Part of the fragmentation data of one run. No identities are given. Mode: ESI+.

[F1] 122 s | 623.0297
vs (>50%) at m/z 331.9551,393.9755,540.0073,623.0262.
s (20-50%) at m/z 187.9429,187.9670,225.9288,227.9241,228.9072,229.9200,243.9395,245.9378,267.9364,269.9311,290.0128,373.9636,413.9696,455.9877.

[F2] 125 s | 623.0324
vs (>50%) at m/z 212.9146,540.0045,623.0263.
s (20-50%) at m/z 227.9266,243.9372,245.9403,311.9468,331.9450,351.9580,477.9940.
m (5-20%) at m/z 186.9653,190.9126,247.9396,266.9297,267.9379,269.9358,289.9394,332.9457.

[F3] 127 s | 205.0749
vs (>50%) at m/z 84.9600.
s (20-50%) at m/z 174.0827.
m (5-20%) at m/z 75.0235,102.9444,105.0323,118.9372,125.9863,130.9999,136.9542,143.0020,143.9913,144.9540,144.9899,148.0736,154.9639,158.9756,163.0268,181.0344.

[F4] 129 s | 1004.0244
vs (>50%) at m/z 943.9906.
m (5-20%) at m/z 83.0190,84.0807,84.9594,259.9342,290.8707,326.9669,360.8194,387.9495,410.7583,440.4844,444.4667,678.9847,780.6706,789.9921,794.6154,902.0394,945.9966.

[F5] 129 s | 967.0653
vs (>50%) at m/z 922.0090.
s (20-50%) at m/z 923.0067.
m (5-20%) at m/z 175.0387,185.9457,200.9350,249.9201,250.9172,256.9507,311.0582,317.9363,321.9164,332.0263,360.8303,405.1034,457.4911,653.7484,664.7231,713.8973.

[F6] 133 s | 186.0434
vs (>50%) at m/z 84.9593.
m (5-20%) at m/z 98.9699,102.9706,103.0949,113.9667,115.9567,116.9765,125.0591,125.9886,143.9632,143.9929,144.9575,153.0528,159.0074,162.0006,163.0128.
w (<5%) at m/z 97.9704,149.0254.

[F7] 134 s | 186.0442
vs (>50%) at m/z 84.9592.
m (5-20%) at m/z 85.9567,100.9667,102.9687,109.0664,111.0457,113.9633,116.0000,125.8728,126.9657,126.9996,132.9691,139.9509,140.9974,145.0137,148.9769,159.9691,170.0801.

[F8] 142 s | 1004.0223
vs (>50%) at m/z 84.9592,943.9886.
s (20-50%) at m/z 944.9921.
m (5-20%) at m/z 83.0222,86.0937,99.0597,208.9585,211.9085,267.0463,353.7966,450.9450,504.9280,635.6772,668.9170,820.3019,901.9986,922.0038,923.0414.

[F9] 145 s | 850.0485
vs (>50%) at m/z 808.0023.
m (5-20%) at m/z 185.9528,218.9700,227.9260,232.7641,233.0857,245.9385,411.9402,451.9581,460.9911,543.9660,563.9709,675.9749,679.5789,711.7609,809.0016,850.0418.
w (<5%) at m/z 194.0066.

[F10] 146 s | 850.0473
vs (>50%) at m/z 808.0029.
m (5-20%) at m/z 227.9285,236.9553,267.0070,299.9269,329.9821,431.9497,675.9768,771.7587,808.9977,850.0562.
w (<5%) at m/z 228.9208,229.9207,243.9453,248.9150,268.9281,322.0010,543.9741.

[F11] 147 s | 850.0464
vs (>50%) at m/z 808.0017.
s (20-50%) at m/z 809.0104.
m (5-20%) at m/z 164.9548,175.9897,227.9253,243.9409,246.9185,406.0237,451.9501,655.9714,675.9693,696.0021,850.0441.
w (<5%) at m/z 225.0191,318.9363,642.7639,655.5045,693.9995.

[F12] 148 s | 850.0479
vs (>50%) at m/z 808.0037.
s (20-50%) at m/z 809.0031,850.0532.
m (5-20%) at m/z 215.0183,225.8077,225.9294,227.9273,232.9202,245.9342,246.9197,247.9353,258.9673,274.9794,319.9415,409.9791,655.9725,675.9824,807.8872.

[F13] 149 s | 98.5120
vs (>50%) at m/z 96.0083.
s (20-50%) at m/z 87.0043,88.0230,94.0264.
m (5-20%) at m/z 88.9518.

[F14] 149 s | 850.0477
vs (>50%) at m/z 808.0046.
s (20-50%) at m/z 675.9791,808.9896.
m (5-20%) at m/z 155.9800,210.9202,227.9277,234.9619,236.9588,245.9305,246.9167,247.9293,319.9345,449.9537,523.9548,543.9709,598.9142,677.9927,850.0586.

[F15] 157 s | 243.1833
vs (>50%) at m/z 193.1393.
s (20-50%) at m/z 102.0893,123.1154.
m (5-20%) at m/z 85.0615,104.0951,105.0344,131.9751,137.0213,141.9639,150.0652,159.9680,183.1047,194.1411,202.1097,204.0576,219.0197,227.1252,228.1232.

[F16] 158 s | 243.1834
vs (>50%) at m/z 102.0909,243.1827.
s (20-50%) at m/z 123.1164,193.1396.
m (5-20%) at m/z 84.0789,85.0657,97.0007,105.0296,145.0500,151.9443,153.0903,159.9678,160.9879,173.0473,183.0363,185.0563,207.9741,214.9941.

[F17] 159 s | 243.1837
vs (>50%) at m/z 102.0913,243.1824.
s (20-50%) at m/z 123.1166.
m (5-20%) at m/z 81.0334,85.0643,105.0352,137.9394,140.9616,141.9587,157.0084,159.9709,172.0101,173.1274,178.9939,185.0610,210.9629,212.9422,227.1600.

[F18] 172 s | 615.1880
vs (>50%) at m/z 337.1049.
m (5-20%) at m/z 301.0706,338.1088.
w (<5%) at m/z 302.0708,613.3452.

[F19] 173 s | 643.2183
vs (>50%) at m/z 365.1349.
s (20-50%) at m/z 366.1443.
m (5-20%) at m/z 111.0558,149.0583,150.9845,180.0441,181.0461,187.0312,249.0513,279.0979,301.0768,317.0792,357.9239,367.1435,390.0400,517.1784,528.9910,601.5423.

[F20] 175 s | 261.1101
vs (>50%) at m/z 261.1126.
m (5-20%) at m/z 85.0645,101.0582,118.8504,123.1172,125.0988,127.0055,131.0876,146.0438,150.9968,152.0325,199.0564,207.0523,209.1588,216.0598,226.0377,242.0174,255.0938.

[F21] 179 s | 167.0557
vs (>50%) at m/z 84.9600,133.0145,149.0455,151.0213,167.0551.
s (20-50%) at m/z 143.9952,162.0067.
m (5-20%) at m/z 75.0241,98.0200,102.9742,105.0293,120.0791,131.0196,139.0505,145.0295,148.0674,150.0465,151.0808.

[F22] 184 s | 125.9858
vs (>50%) at m/z 84.9595.
m (5-20%) at m/z 79.0528,84.0423,84.9363,85.9633,103.0219,110.9730,113.0293,115.0275,115.9557,119.0020.
w (<5%) at m/z 91.0499.

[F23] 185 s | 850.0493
vs (>50%) at m/z 808.0042.
m (5-20%) at m/z 228.9128,230.9314,245.9337,247.9327,299.9276,337.9468,534.7675,675.9832,807.9113,808.9980,810.0115.
w (<5%) at m/z 160.9993,216.9549,266.9290,337.1068,398.3434,438.0747.

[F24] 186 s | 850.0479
vs (>50%) at m/z 807.9990.
m (5-20%) at m/z 167.9383,175.9817,227.9237,245.9391,246.9203,247.9280,256.9655,563.9722,675.9946,676.9808,809.0086,850.0430.
w (<5%) at m/z 75.0065,243.9266,278.9712,339.7650,543.9653.

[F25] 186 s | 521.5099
vs (>50%) at m/z 451.4932.
s (20-50%) at m/z 229.9245,337.1030,404.4880,407.0378,442.4862,507.4981.
m (5-20%) at m/z 111.0094,157.0217,228.9158,230.8105,245.0613,272.9291,367.1741,371.0751,424.7235,498.4938,498.9857.

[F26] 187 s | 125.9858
vs (>50%) at m/z 84.9581.
s (20-50%) at m/z 122.0313.
m (5-20%) at m/z 86.9532,94.9756,110.9757,120.9724.

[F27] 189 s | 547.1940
vs (>50%) at m/z 337.1061.
s (20-50%) at m/z 233.0774.
m (5-20%) at m/z 115.9569,167.0599,187.2420,260.0568,338.1116,498.4883,507.4977,526.9871.
w (<5%) at m/z 142.9650,144.9493,151.9905,210.9590,342.9171,373.0874,470.9720,486.0119.

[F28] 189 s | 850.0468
vs (>50%) at m/z 808.0043.
m (5-20%) at m/z 167.9397,185.9504,212.9168,227.9219,228.9058,234.9635,236.9596,243.9460,245.9340,247.9341,248.9106,361.9396,655.9736,675.9955,808.9992,810.0114,812.4563.

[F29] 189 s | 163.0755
vs (>50%) at m/z 105.0329,127.0940,137.0533,163.0733.
s (20-50%) at m/z 89.0427,120.0815,132.0439,140.0379,140.0610,145.1055,149.0656.
m (5-20%) at m/z 79.0198,93.0361,98.0134,99.0625,115.0526,134.9870,150.0244.

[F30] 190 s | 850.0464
vs (>50%) at m/z 807.9975.
m (5-20%) at m/z 227.9240,228.9100,245.9375,248.9167,543.9692,655.9733,675.9839,809.0094,810.0062.
w (<5%) at m/z 159.0962,167.9376,247.9347,331.0918,359.9429,433.8839,673.0731,694.0111.

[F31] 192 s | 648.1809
vs (>50%) at m/z 333.0640,337.1061.
s (20-50%) at m/z 334.0635,338.1099.
m (5-20%) at m/z 335.0628,339.1116.
w (<5%) at m/z 311.0789,336.0664.

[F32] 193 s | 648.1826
vs (>50%) at m/z 333.0630,337.1052.
s (20-50%) at m/z 338.1084.
m (5-20%) at m/z 334.0642,335.0607.
w (<5%) at m/z 336.0713,339.1158.

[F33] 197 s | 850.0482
vs (>50%) at m/z 807.9969.
s (20-50%) at m/z 228.9098.
m (5-20%) at m/z 150.8986,151.9690,155.0021,212.9142,227.9262,236.9527,245.9400,319.9369,371.0838,373.1157,523.9603,550.9634,655.9780,675.9811,807.9288,808.9930.

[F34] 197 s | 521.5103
vs (>50%) at m/z 451.4889,507.4994.
s (20-50%) at m/z 395.4867,498.4903,498.9988.
m (5-20%) at m/z 155.0057,167.9407,177.9860,229.9152,247.9405,338.9879,391.0037,404.4508,441.3827,443.0970,447.3030,502.4147,516.4883.

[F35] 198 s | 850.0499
vs (>50%) at m/z 807.9976.
s (20-50%) at m/z 809.0041.
m (5-20%) at m/z 227.9236,245.9351,246.9196.
w (<5%) at m/z 105.0314,132.9989,207.9164,210.9230,234.9591,241.9612,247.9349,256.9627,431.9494,495.5897,563.9771,677.5180,807.8896.

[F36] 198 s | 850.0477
vs (>50%) at m/z 808.0009.
s (20-50%) at m/z 227.9269,809.0049.
m (5-20%) at m/z 173.9932,175.9906,232.9199,245.9363,248.9211,248.9724,319.9435,613.9932,675.9778,807.9166,850.0526.
w (<5%) at m/z 269.0040,297.9346,339.9356,661.1812.

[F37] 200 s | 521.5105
vs (>50%) at m/z 451.4877.
s (20-50%) at m/z 507.4942.
m (5-20%) at m/z 94.0090,157.9812,166.0283,195.9657,249.1147,350.0516,390.0213,424.4857,437.0539,442.4922,451.9856,453.9563,498.3722,498.4934,498.7255,507.9962.

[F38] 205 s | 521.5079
vs (>50%) at m/z 451.4881,452.0002.
s (20-50%) at m/z 167.9336,338.1148,395.4872,395.9831,437.0356,442.4872,498.4957,499.0128,507.4988.
m (5-20%) at m/z 149.0168,205.1373,337.1064,386.1375,412.0355,413.3464,481.0370.

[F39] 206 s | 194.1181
vs (>50%) at m/z 194.1196.
m (5-20%) at m/z 89.0583,93.0249,100.9913,105.0346,106.0211,123.0457,131.0070,135.0414,136.9328,157.0051,166.0331,167.0265,172.9809,173.0640,177.1371,179.0415,192.0927.

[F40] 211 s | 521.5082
vs (>50%) at m/z 451.4923.
s (20-50%) at m/z 442.9766,498.4969,507.4981,508.0010.
m (5-20%) at m/z 81.0337,151.0730,155.1357,220.8914,236.1735,242.0018,303.0674,304.9278,305.1055,308.9943,337.9450,343.9632,451.9989.

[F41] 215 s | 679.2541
vs (>50%) at m/z 337.1034,365.1370.
m (5-20%) at m/z 114.9506,187.0469,192.9644,202.9199,211.1457,242.8286,242.9153,343.0580,366.1415,411.0429,431.0192,447.0098,473.8929,502.0752,536.8240,556.8887.

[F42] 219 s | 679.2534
vs (>50%) at m/z 337.1051,365.1359.
s (20-50%) at m/z 366.1434.
m (5-20%) at m/z 141.0495,153.0154,160.9861,207.0657,218.9806,225.0399,257.8865,308.7597,338.1357,355.8532,411.0173,521.9820,537.0274,554.1414,587.9277.

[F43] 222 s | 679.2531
vs (>50%) at m/z 337.1044,365.1362.
m (5-20%) at m/z 338.1086,382.2236,568.0046.
w (<5%) at m/z 105.0361,164.0078,178.9736,205.0173,231.8710,258.8670,269.1510,306.9972,345.8273,366.1426,367.1356,442.0986,497.1516.

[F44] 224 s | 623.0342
vs (>50%) at m/z 212.9156,245.9375,413.9756,623.0394.
s (20-50%) at m/z 187.9472,225.9350,243.9374,246.9189,247.9325,274.9296,289.9465,290.9242,291.9444,331.9523,349.9621,455.9903,475.9972,558.0227.

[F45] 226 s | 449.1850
vs (>50%) at m/z 449.1916.
s (20-50%) at m/z 124.0848.
m (5-20%) at m/z 99.0787,134.0574,197.0159,198.1323,204.0439,205.0560,214.0130,218.1553,233.0767,239.1323,264.9545,278.1379,287.0184,335.0849,409.0500,411.0470.

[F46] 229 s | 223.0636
vs (>50%) at m/z 191.0005,207.0291,209.0123,223.0627.
s (20-50%) at m/z 196.9738,201.0146.
m (5-20%) at m/z 105.0304,133.0134,148.9551,151.0244,153.0138,177.0084,182.9963,189.0206,191.9808,192.9993,198.9567,208.0340.

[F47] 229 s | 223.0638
vs (>50%) at m/z 207.0311,209.0117,223.0622.
s (20-50%) at m/z 191.0015.
m (5-20%) at m/z 105.0334,137.0639,151.0245,158.0230,164.9865,171.0884,178.9643,185.1263,192.0023,196.9767,208.0345,210.0133,215.0236.
w (<5%) at m/z 160.9564.

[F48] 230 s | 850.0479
vs (>50%) at m/z 808.0032.
s (20-50%) at m/z 808.9987.
m (5-20%) at m/z 185.9461,212.9150,227.8830,228.9097,236.9578,451.9437,675.9868,693.9998,850.0411.
w (<5%) at m/z 89.0601,194.1423,317.0930,378.8737,480.0057,563.9625,809.9990.

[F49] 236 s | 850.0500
vs (>50%) at m/z 808.0009.
s (20-50%) at m/z 675.9797.
m (5-20%) at m/z 93.1124,213.0486,227.9223,228.9111,233.0815,245.9316,246.9155,248.9244,263.9920,265.0129,319.9395,332.2036,563.9803,768.0974,808.9999,810.0172.

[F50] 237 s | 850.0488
vs (>50%) at m/z 807.9976.
m (5-20%) at m/z 185.9486,205.9135,207.9179,245.9389,280.9729,368.9864,480.0278,536.0119,563.9752,603.8680,615.5698,655.9640,655.9984,675.9702,807.8981,809.0116,810.0021.

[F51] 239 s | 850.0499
vs (>50%) at m/z 808.0092.
s (20-50%) at m/z 808.9898.
m (5-20%) at m/z 86.0958,155.9821,167.9396,212.9156,233.0778,236.9633,239.0734,243.9450,245.9341,266.9194,298.9406,321.0588,337.0964,543.9620,675.9813,677.9858.

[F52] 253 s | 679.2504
vs (>50%) at m/z 337.1090,365.1346.
m (5-20%) at m/z 84.0795,99.0465,158.9999,164.0836,175.1368,177.1095,236.8278,268.8532,315.1063,366.1378,391.0539,480.7544,508.9437,539.2676,585.0232,673.7124.

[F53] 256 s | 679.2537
vs (>50%) at m/z 365.1392.
s (20-50%) at m/z 179.0081,337.1066,366.1320,367.1415.
m (5-20%) at m/z 99.0800,105.0343,138.9388,192.9424,228.9727,247.9167,248.1022,320.0612,334.0769,354.1718,409.1721,485.2124,614.3116.

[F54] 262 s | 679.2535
vs (>50%) at m/z 337.1022,365.1413.
m (5-20%) at m/z 154.9433,165.0218,187.0087,227.0621,243.1048,244.0432,305.9953,338.1112,340.0227,432.9873,458.8968,477.0341,490.8983,577.0392,635.2300,637.5567.

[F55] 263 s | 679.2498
vs (>50%) at m/z 365.1369.
s (20-50%) at m/z 337.1018,338.1139.
m (5-20%) at m/z 215.1434,229.9323,232.0468,236.9666,313.7963,320.1426,365.0244,366.1345,371.9709,532.0627,544.9982,564.1272,609.0327,609.5172,632.9761.

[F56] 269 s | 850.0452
vs (>50%) at m/z 437.1906,808.0032.
s (20-50%) at m/z 675.9750,809.0048.
m (5-20%) at m/z 155.9804,157.9496,164.9586,182.9680,227.9281,243.9416,282.1546,321.1360,335.9450,358.9409,411.9376,427.9606,438.1940,850.0419.

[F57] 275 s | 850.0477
vs (>50%) at m/z 807.9981.
m (5-20%) at m/z 214.9977,245.9369,246.9235,299.9259,319.9276,446.1638,474.0738,502.8923,538.5041,675.9782,694.0018,695.9772,809.0053,850.0382.
w (<5%) at m/z 103.0134,225.9303,327.3741.

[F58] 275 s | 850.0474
vs (>50%) at m/z 808.0032.
s (20-50%) at m/z 807.9171.
m (5-20%) at m/z 155.9814,212.9154,235.9737,244.9232,245.9503,248.9635,339.9347,431.9449,448.0338,543.9597,583.9634,662.7049,675.9709,676.9972,809.0031,810.0007.

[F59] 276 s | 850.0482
vs (>50%) at m/z 807.9988.
m (5-20%) at m/z 227.9273,245.9402,299.9250,675.9743,807.8976,809.0050,850.0507.
w (<5%) at m/z 95.0859,246.9191,276.8382,288.0076,319.9359,431.9113,436.9359,556.1405,676.9688,685.2955.

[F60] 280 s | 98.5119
vs (>50%) at m/z 87.0039,96.0093.
m (5-20%) at m/z 82.0141,94.0294.
w (<5%) at m/z 96.0750.

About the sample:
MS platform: maXis
Study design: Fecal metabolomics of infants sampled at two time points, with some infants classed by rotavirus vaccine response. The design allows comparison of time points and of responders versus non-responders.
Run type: blank
Dataset: CMI - UVA Fecal Metabolomics 10.11.2018
Keywords: CMI, GNPS, Fecal, Metabolomics
